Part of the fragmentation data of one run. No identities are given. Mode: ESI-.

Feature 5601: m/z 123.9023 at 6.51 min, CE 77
123.9024:999
92.4339:82
94.1103:75
108.0176:74

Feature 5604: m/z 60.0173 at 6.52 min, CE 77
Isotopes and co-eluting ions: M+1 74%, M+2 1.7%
60.0173:999

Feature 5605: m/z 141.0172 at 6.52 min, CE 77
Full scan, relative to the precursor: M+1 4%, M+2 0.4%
59.0140:999

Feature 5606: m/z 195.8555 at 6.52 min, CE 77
61.9885:999
45.9935:43
195.8554:31
127.0151:20

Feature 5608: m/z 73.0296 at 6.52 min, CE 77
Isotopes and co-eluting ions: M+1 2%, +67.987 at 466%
73.0297:999
46.9254:41

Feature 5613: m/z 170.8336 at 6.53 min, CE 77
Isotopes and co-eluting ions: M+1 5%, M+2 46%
170.8336:999
161.6022:15
53.8257:12

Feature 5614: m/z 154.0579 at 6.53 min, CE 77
47.9996:999
154.0583:19
117.1544:19
129.1688:16

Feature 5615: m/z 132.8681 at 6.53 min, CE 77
132.8681:999
117.5233:25
66.7543:22
47.7309:22
119.2711:20
103.4588:19

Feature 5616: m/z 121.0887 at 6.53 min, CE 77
121.0887:999
96.0108:71
54.6768:69
83.8206:68
48.3523:68
78.1900:64
65.7731:63
42.6564:62
66.7099:59
110.6153:58

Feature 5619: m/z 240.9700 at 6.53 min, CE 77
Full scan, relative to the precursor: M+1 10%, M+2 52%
59.0140:999
50.0712:168
61.9884:136

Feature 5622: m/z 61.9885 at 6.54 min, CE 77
61.9885:999
45.9935:63

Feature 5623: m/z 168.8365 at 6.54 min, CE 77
168.8366:999
78.6714:23
42.6609:22
88.8107:22
91.3595:22
86.5669:21
100.5253:21

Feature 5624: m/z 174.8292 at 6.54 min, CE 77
174.8288:999
53.8036:48
127.9624:43
49.2479:39
66.1187:38
130.4683:37
97.5470:37
41.6270:37
45.1644:32

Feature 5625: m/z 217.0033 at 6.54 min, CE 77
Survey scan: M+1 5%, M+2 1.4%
59.0140:999
174.9931:309
217.0048:66
169.9712:23

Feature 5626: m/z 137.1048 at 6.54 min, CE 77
137.1048:999
111.7953:25
75.5720:24
44.4612:23
113.6169:22
90.1521:21

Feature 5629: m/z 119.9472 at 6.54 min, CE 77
61.9885:999
42.7969:131
53.9701:110
40.6755:100

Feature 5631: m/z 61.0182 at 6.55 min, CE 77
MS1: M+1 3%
61.0182:999

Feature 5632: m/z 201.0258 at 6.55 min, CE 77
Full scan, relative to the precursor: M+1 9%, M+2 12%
59.0139:999
157.0355:83
201.0262:37
61.9885:32
142.9696:16

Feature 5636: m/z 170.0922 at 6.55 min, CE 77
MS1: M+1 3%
153.0654:999
170.0928:539
108.9219:178
42.9128:167

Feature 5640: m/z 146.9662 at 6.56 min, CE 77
61.9885:999
45.9935:36
146.9668:13

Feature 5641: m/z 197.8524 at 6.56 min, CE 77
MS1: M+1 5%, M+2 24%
61.9885:999
45.9935:37
61.9403:19
47.7531:19
136.5603:19
59.4384:17
148.5040:17

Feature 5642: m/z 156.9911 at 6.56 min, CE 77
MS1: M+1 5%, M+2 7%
59.0140:999
116.9563:62
123.1153:61
48.9811:60

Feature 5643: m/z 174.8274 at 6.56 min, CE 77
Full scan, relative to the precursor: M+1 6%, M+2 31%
174.8288:999
44.0660:46
106.7586:44
70.8434:42
106.3630:41
140.7290:39
42.9102:38
50.8677:38
45.6427:35

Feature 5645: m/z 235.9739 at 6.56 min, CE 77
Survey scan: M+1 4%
59.0139:999
60.4784:115
72.6506:115
86.4870:110
52.6005:105

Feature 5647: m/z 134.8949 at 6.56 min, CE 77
134.8946:999
99.9261:220
43.5746:68
123.3566:66
83.2972:62

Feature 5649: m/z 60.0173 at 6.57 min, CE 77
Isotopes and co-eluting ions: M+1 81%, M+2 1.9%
60.0173:999

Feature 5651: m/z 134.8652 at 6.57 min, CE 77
134.8657:999
99.9262:31
59.1662:29

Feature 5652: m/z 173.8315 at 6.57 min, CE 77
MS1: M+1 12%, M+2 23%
173.8321:999
61.9887:777
139.4177:316
133.5181:312
120.6273:310
47.9628:275
107.7009:262

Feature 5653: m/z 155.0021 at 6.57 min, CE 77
133.0122:999
76.3385:870
42.0725:782
41.5127:769

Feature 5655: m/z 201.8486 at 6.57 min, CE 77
61.9885:999
59.0140:760
60.0175:122
95.0710:77
81.9902:76
72.8864:73

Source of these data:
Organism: Escherichia coli
Instrument: Thermo Orbitrap Exploris 240
Sample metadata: material: bacterial cell pellet; dose: 4x MIC; time: 4 h; strain: clinical isolate
Dataset: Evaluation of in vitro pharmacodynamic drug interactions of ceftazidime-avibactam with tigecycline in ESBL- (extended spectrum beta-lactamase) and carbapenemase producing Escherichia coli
